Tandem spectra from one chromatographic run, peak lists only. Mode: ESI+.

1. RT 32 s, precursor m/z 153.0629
136.040  14; 136.012  100; 128.042  8; 111.091  7; 110.029  22; 90.019  5

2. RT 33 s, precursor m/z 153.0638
153.063  100; 139.050  4; 136.046  10; 136.013  30; 124.084  7; 106.006  3

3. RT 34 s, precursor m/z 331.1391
331.142  61; 319.885  7; 311.123  5; 240.007  6; 239.046  5; 225.994  6; 222.087  12; 199.085  6; 192.044  15; 188.088  7; 177.049  6; 149.106  5; 147.044  5; 139.093  32; 138.089  100; 130.060  8; 112.017  7; 110.095  33

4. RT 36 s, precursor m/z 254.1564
254.158  100; 220.110  11; 208.098  7; 200.072  4; 196.113  19; 195.111  97; 195.075  6; 194.124  13; 167.118  18; 161.047  4; 122.094  8; 98.061  10; 95.087  6

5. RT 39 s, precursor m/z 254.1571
254.159  100; 237.131  4; 231.935  4; 230.986  7; 217.069  6; 216.942  4; 212.135  6; 196.116  4; 195.913  4; 195.112  69; 194.124  10; 178.057  3; 168.116  5; 167.117  14; 149.025  4; 144.066  5; 125.070  10; 112.087  4

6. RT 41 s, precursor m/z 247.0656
245.069  20; 229.057  8; 228.119  8; 228.058  13; 221.044  8; 214.969  7; 200.123  10; 199.032  9; 198.030  10; 177.039  7; 173.033  7; 157.023  7; 147.113  7; 128.006  13; 127.010  59; 126.011  100; 118.921  7; 86.096  6

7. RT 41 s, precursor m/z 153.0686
153.065  100; 136.043  12; 130.034  7; 112.051  9; 110.052  5; 108.042  6; 91.051  8

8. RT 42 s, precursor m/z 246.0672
227.059  16; 198.032  16; 144.020  4; 127.012  9; 126.011  100

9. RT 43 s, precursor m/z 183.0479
183.046  32; 177.980  10; 166.046  18; 165.052  17; 159.968  60; 158.977  8; 154.072  9; 148.042  9; 147.066  13; 141.958  100; 140.048  13; 137.963  9; 136.076  27; 131.977  19; 119.067  12; 113.961  20; 112.050  8; 102.946  9

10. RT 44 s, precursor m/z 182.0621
182.064  100; 167.044  17; 166.022  6; 165.055  5; 159.968  9; 158.974  4; 154.962  4; 149.024  5; 147.063  15; 141.955  34; 140.944  6; 140.052  11; 136.075  17; 131.972  5; 113.961  15; 108.079  5; 100.078  7; 97.968  24

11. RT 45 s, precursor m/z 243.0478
227.060  13; 198.032  10; 195.033  4; 144.020  14; 132.065  4; 126.011  100; 125.004  5; 99.001  5; 88.039  13

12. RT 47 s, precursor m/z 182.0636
182.067  100; 179.023  6; 177.979  5; 167.041  15; 165.050  17; 163.083  8; 162.937  6; 159.966  15; 157.971  9; 151.043  4; 141.958  20; 131.973  6; 123.027  5; 120.053  6; 118.047  8; 113.957  4; 112.049  5; 96.965  6

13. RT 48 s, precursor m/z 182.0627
182.066  100; 167.044  9; 165.039  8; 159.968  17; 154.072  7; 153.069  5; 141.959  8; 140.049  7; 136.074  4; 129.981  4; 128.041  6; 124.055  5; 123.033  7; 119.046  9; 118.956  7; 113.961  8; 108.048  6; 97.966  17

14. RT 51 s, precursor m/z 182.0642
182.066  100; 167.041  9; 165.043  5; 163.086  5; 160.973  5; 159.966  12; 158.970  5; 152.008  5; 151.052  5; 141.957  10; 140.043  4; 138.064  4; 137.066  5; 137.039  5; 131.971  9; 123.028  5; 113.966  11; 97.966  10

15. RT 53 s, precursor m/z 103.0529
103.053  100; 102.944  4; 102.608  3

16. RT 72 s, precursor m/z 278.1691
274.928  4; 261.151  11; 260.150  100; 243.144  12; 242.138  38; 232.151  10; 217.765  4; 214.143  39; 213.163  4; 196.134  8; 188.068  4; 156.095  7; 149.057  5; 145.072  16; 132.070  8; 129.056  14; 95.087  5; 86.095  8

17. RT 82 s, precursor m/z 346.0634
346.066  100; 328.054  12; 299.028  37; 270.185  11; 255.035  23; 221.052  9; 204.040  10; 201.042  79; 199.031  11; 156.023  15; 144.024  9; 143.026  34; 126.009  72; 111.051  20; 110.973  8; 102.038  15; 100.019  16; 85.037  13

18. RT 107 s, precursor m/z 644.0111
644.008  100; 620.004  6; 591.190  6; 575.095  8; 562.010  7; 537.400  6; 533.917  10; 532.074  11; 442.297  12; 412.011  7; 407.156  6; 366.080  8; 365.012  8; 348.936  8; 306.847  6; 280.199  12; 217.037  7; 187.024  9

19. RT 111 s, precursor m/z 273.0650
273.064  88; 227.106  4; 187.029  33; 144.023  6; 142.005  6; 128.004  8; 127.011  12; 126.011  100

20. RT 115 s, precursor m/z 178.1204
178.124  100; 149.006  5; 140.960  4; 119.048  29; 114.032  10; 91.053  12; 82.063  4

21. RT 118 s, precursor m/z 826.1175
623.041  8; 622.028  100; 540.004  5; 393.970  4; 205.094  22; 188.068  13; 146.060  7

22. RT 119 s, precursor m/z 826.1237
623.032  17; 622.031  100; 540.006  8; 477.993  8; 205.094  25; 188.070  22

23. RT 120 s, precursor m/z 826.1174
624.038  5; 623.028  14; 622.029  100; 540.007  11; 413.974  4; 207.117  4; 206.100  8; 205.095  19; 188.068  26; 146.058  5

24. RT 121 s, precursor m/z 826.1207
623.034  17; 622.030  100; 540.003  11; 206.097  6; 205.096  20; 188.069  29

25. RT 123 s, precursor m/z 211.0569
211.056  100; 197.024  5; 193.156  4; 193.128  5; 189.997  3; 165.050  6; 155.074  6; 125.023  6; 122.065  4

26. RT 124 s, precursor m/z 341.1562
341.158  100; 339.144  9; 289.048  12; 282.113  10; 264.006  8; 252.083  10; 236.099  12; 223.088  11; 220.110  16; 218.094  20; 202.080  14; 192.075  20; 176.049  8; 175.081  8; 172.071  16; 169.060  8; 168.053  15; 84.081  11

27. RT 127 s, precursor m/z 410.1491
410.148  11; 408.154  11; 359.134  8; 313.898  7; 290.133  29; 289.126  100; 260.074  9; 259.082  17; 257.111  7; 245.101  10; 243.092  11; 241.070  8; 230.145  8; 230.076  8; 229.121  14; 228.091  8; 212.174  11; 185.048  10

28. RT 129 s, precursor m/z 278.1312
278.131  78; 276.111  9; 263.106  10; 262.103  58; 261.097  100; 247.081  8; 245.098  4; 244.091  5; 233.101  15; 232.096  12; 231.086  6; 219.085  14; 216.098  11; 187.096  4; 123.065  28

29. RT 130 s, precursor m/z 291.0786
291.082  19; 289.087  100; 231.083  16

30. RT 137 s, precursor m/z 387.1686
385.218  12; 361.060  11; 351.154  14; 316.151  28; 315.145  100; 279.124  24; 270.088  17; 231.077  12; 210.146  15; 200.066  12; 199.092  11; 195.072  13; 193.055  12; 176.046  40; 156.067  12; 153.039  12; 142.130  13; 107.076  11

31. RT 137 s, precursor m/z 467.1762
467.179  100; 465.109  3; 464.206  3; 398.054  2; 364.171  3; 363.161  2; 360.106  3; 333.146  4; 292.139  6; 291.145  41; 289.129  3; 275.109  5; 261.098  16; 259.110  3; 246.103  2; 230.115  6; 181.086  2; 163.104  2

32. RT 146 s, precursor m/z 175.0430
175.042  100; 164.005  3; 159.071  3; 156.051  4; 155.045  38; 150.990  3; 146.040  48; 142.040  7; 137.038  7; 133.033  3; 132.981  4; 132.101  3; 131.059  4; 126.043  9; 121.928  3; 113.036  7; 111.022  4; 86.094  7

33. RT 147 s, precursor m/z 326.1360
311.131  57; 265.127  86; 249.834  4; 221.127  4; 209.098  9; 207.127  5; 191.092  24; 182.084  8; 181.086  52; 165.074  4; 163.097  11; 148.050  5; 147.064  31; 133.087  7; 103.072  13; 103.038  100; 87.043  4

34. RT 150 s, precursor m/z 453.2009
453.197  79; 451.173  9; 435.176  11; 334.158  7; 333.155  30; 318.122  7; 293.038  7; 292.151  10; 291.142  35; 290.126  14; 289.128  100; 289.078  8; 276.121  8; 255.087  8; 228.093  7; 221.079  8; 166.090  9; 165.074  12

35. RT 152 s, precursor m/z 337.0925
337.094  90; 335.158  22; 263.043  38; 261.060  7; 249.083  7; 248.124  6; 237.066  100; 217.044  12; 215.056  6; 190.129  6; 189.111  6; 189.050  8; 181.084  21; 179.107  8; 160.992  6; 137.059  6; 130.053  6; 86.059  6

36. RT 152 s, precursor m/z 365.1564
365.158  18; 363.162  100; 305.158  14

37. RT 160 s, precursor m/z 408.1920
408.192  100; 350.185  11; 349.182  60

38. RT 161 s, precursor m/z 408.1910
408.192  100; 351.192  3; 350.184  9; 349.182  52

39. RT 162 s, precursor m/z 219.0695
219.069  100; 207.054  5; 190.067  42; 189.043  4; 181.062  13; 168.053  39; 161.063  11; 159.050  6; 155.044  6; 150.954  4; 146.040  19; 144.843  3; 139.050  20; 133.021  3; 126.041  6; 117.039  4; 114.967  3; 91.023  5

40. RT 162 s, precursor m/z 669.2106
400.185  10; 399.186  64; 353.180  19; 273.025  8; 272.033  13; 271.031  100; 235.114  9; 191.091  7; 156.010  44; 147.062  9; 103.038  12

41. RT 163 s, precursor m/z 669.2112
400.180  7; 399.184  49; 353.179  9; 272.036  11; 271.030  100; 235.115  5; 156.009  43; 103.038  16

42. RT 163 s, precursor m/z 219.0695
219.070  100; 208.055  4; 195.049  3; 190.066  24; 181.064  14; 177.040  4; 168.052  17; 161.064  13; 155.039  3; 148.916  3; 148.048  4; 146.184  3; 146.040  16; 139.051  8; 133.030  5; 126.042  7; 120.023  5; 88.990  3

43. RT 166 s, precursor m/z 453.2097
453.210  23; 451.214  100; 393.209  11

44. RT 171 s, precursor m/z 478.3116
476.305  59; 461.285  5; 460.281  22; 459.279  100; 221.136  6; 177.111  22; 133.084  45; 89.058  43

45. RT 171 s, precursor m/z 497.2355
497.236  100; 495.243  33; 495.188  3; 495.139  3; 494.182  3; 382.146  2; 379.040  3; 376.060  2; 369.151  6; 362.074  2; 223.114  2; 220.040  2; 193.120  2; 151.074  2; 148.071  2; 141.017  4; 123.044  2; 101.875  2

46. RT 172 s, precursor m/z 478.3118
476.304  45; 460.283  20; 459.280  100; 265.163  4; 221.137  9; 177.111  19; 133.084  39; 89.059  35

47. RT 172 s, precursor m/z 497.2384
497.243  8; 495.241  100; 437.235  12

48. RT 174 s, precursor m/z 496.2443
496.244  100; 438.238  9; 437.236  49

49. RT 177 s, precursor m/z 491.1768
491.178  14; 316.141  6; 315.144  13; 314.141  93; 296.068  14; 226.097  14; 225.094  100; 193.122  9; 185.043  5; 184.049  8; 183.046  85; 141.000  13; 122.026  6; 120.010  8

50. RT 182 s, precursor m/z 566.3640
566.366  6; 564.359  100; 549.339  4; 548.335  16; 547.332  68; 221.137  5; 177.111  13; 133.084  38; 89.058  37

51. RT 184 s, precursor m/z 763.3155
394.155  23; 393.151  100; 390.143  9; 293.077  7; 199.020  33; 195.137  5

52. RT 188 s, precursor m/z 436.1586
436.157  100; 421.149  9; 391.130  6; 313.114  5; 274.062  7; 261.133  8; 260.125  52; 252.130  5; 243.122  9; 238.018  6; 224.168  8; 194.037  6; 192.149  6; 179.108  6; 166.090  6; 163.092  8; 133.082  6; 99.007  6

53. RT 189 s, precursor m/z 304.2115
304.212  100; 302.205  3; 285.110  3; 242.099  3; 224.152  3; 211.085  3; 202.947  3; 180.104  10; 177.110  4; 170.083  2; 164.069  13; 159.930  2; 155.100  9; 136.076  6; 131.951  2; 128.102  3; 123.052  3; 113.059  5

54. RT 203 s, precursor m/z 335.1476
335.143  41; 318.054  21; 300.135  19; 299.128  44; 293.103  41; 286.023  36; 271.134  61; 261.145  19; 260.140  100; 259.135  30; 258.028  14; 257.075  16; 251.047  14; 245.115  89; 217.083  32; 205.052  23; 189.091  15; 159.026  22

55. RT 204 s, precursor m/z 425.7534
417.738  25; 417.241  34; 407.256  9; 406.247  16; 256.771  8; 254.142  25; 252.108  24; 221.138  16; 210.117  24; 199.125  20; 188.104  37; 178.116  9; 177.113  31; 166.089  16; 151.065  11; 144.076  39; 133.084  66; 89.058  100

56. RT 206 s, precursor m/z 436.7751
435.222  77; 428.764  7; 428.267  9; 265.165  10; 243.152  15; 232.128  8; 221.137  34; 199.125  11; 188.102  17; 178.113  9; 177.112  50; 166.090  32; 155.096  15; 144.077  14; 133.085  74; 124.078  12; 102.066  7; 89.059  100

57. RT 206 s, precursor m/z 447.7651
446.227  100; 439.754  13; 439.256  29; 322.146  9; 321.143  30; 320.139  8; 262.131  8; 254.140  12; 243.153  9; 232.132  12; 221.134  16; 210.117  17; 188.101  17; 177.111  16; 166.091  12; 144.076  13; 133.085  33; 89.059  38

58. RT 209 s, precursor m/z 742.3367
371.168  11; 353.158  14; 335.148  9; 195.136  15; 178.129  13; 177.126  100; 149.095  19; 135.079  5

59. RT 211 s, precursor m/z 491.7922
483.782  47; 483.279  65; 481.303  16; 480.799  27; 472.290  21; 276.155  23; 254.141  29; 243.152  13; 232.129  33; 221.135  17; 210.113  28; 199.125  14; 188.102  35; 177.110  48; 166.088  34; 144.076  23; 133.085  100; 89.059  98

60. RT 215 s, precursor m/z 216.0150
216.014  100; 199.191  3; 198.183  3; 197.810  5; 191.105  3; 173.072  2; 166.018  32; 165.010  29; 154.155  3; 151.940  4; 138.012  4; 137.016  7; 135.114  5; 88.072  3

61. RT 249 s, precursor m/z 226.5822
222.050  6; 217.060  9; 216.066  7; 215.076  100; 207.067  6; 206.136  7; 206.071  18; 200.028  8; 192.078  7; 179.104  6; 160.065  8; 149.099  15; 146.068  8; 135.079  5; 128.987  7; 111.090  5; 98.972  7; 89.026  7

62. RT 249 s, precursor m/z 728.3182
378.159  14; 377.156  100; 374.147  9; 373.204  5; 372.200  23; 285.079  9; 199.020  37; 194.065  13; 179.141  7

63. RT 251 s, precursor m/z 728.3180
378.160  14; 377.156  100; 374.652  5; 374.148  9; 372.201  18; 285.080  8; 199.020  34; 194.064  11; 179.142  5

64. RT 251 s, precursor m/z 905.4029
553.191  8; 552.239  5; 551.741  7; 551.234  10; 462.666  16; 462.166  26; 411.132  8; 375.151  13; 374.149  100; 373.097  18; 294.086  9; 285.081  38; 276.075  38; 267.070  16; 215.075  11; 206.069  6; 196.011  5; 141.017  6

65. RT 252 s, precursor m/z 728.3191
378.161  14; 377.157  100; 374.150  14; 373.203  5; 372.202  17; 294.088  4; 285.081  11; 199.020  27; 194.063  10

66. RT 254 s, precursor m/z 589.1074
587.293  25; 464.220  17; 243.153  33; 221.139  78; 221.117  18; 210.115  23; 199.124  33; 177.111  100; 168.104  20; 166.089  20; 155.098  72; 146.092  30; 144.077  26; 133.085  73; 124.081  59; 102.067  29; 89.058  73; 80.053  34

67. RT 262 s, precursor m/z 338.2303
338.231  100; 336.137  6; 319.147  12; 319.067  6; 279.139  7; 277.068  6; 257.187  5; 251.094  7; 237.163  5; 219.115  6; 181.083  8; 157.052  6; 157.017  7; 151.056  6; 141.067  7; 111.080  5; 85.027  26; 77.037  5

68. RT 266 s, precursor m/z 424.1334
424.131  62; 364.167  8; 355.258  10; 303.118  11; 287.115  8; 237.113  21; 236.111  100; 233.084  8; 220.167  5; 193.055  14; 192.047  6; 191.039  5; 189.123  8; 189.032  20; 155.053  6; 115.075  7; 112.076  6; 97.060  5

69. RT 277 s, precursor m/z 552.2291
547.241  6; 531.220  8; 530.218  32; 529.216  100; 512.208  10; 511.206  33; 493.194  18; 431.247  10; 414.241  14; 413.232  40; 396.223  8; 395.230  20; 335.159  6; 301.140  6; 287.132  8; 133.088  5; 124.076  8; 115.077  7

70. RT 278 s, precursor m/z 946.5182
865.547  5; 847.555  4; 767.583  6; 473.258  8; 376.318  4; 376.293  4; 375.290  21; 358.279  28; 357.280  100; 321.254  5; 263.199  5; 247.169  4; 243.209  4; 181.124  6; 163.147  4

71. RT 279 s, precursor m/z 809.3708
587.589  9; 562.193  8; 484.573  8; 461.317  8; 434.834  7; 375.072  7; 368.199  11; 346.728  11; 338.125  26; 337.118  100; 317.224  8; 315.138  9; 280.102  34; 280.042  7; 262.087  10; 219.042  10; 209.032  8; 89.059  7

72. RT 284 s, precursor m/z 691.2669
691.267  19; 517.238  7; 516.238  26; 515.233  100; 407.182  9; 406.181  41; 381.206  9; 380.202  54; 338.154  23; 238.101  6

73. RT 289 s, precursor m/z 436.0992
436.099  100; 431.183  8; 390.087  12; 388.207  16; 380.078  10; 379.077  61; 361.070  14; 333.077  10; 303.056  12; 302.052  34; 277.978  8; 271.088  8; 249.027  8; 222.004  20; 204.179  11; 204.031  8; 165.017  8; 163.021  8

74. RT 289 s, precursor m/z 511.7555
502.244  5; 501.745  6; 501.250  24; 500.748  67; 500.245  100; 491.745  8; 491.240  10; 482.091  8; 481.086  21; 425.100  7; 293.021  7; 279.038  15; 237.025  6; 219.022  5; 207.032  11; 201.165  6; 147.117  9; 85.025  6

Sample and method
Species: Homo sapiens
Acquired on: maXis
Study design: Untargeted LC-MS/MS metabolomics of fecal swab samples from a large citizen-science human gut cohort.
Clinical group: unhealthy (not otherwise specified)
Extract: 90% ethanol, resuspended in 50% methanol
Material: feces
Title: AmericanGut3K dataset
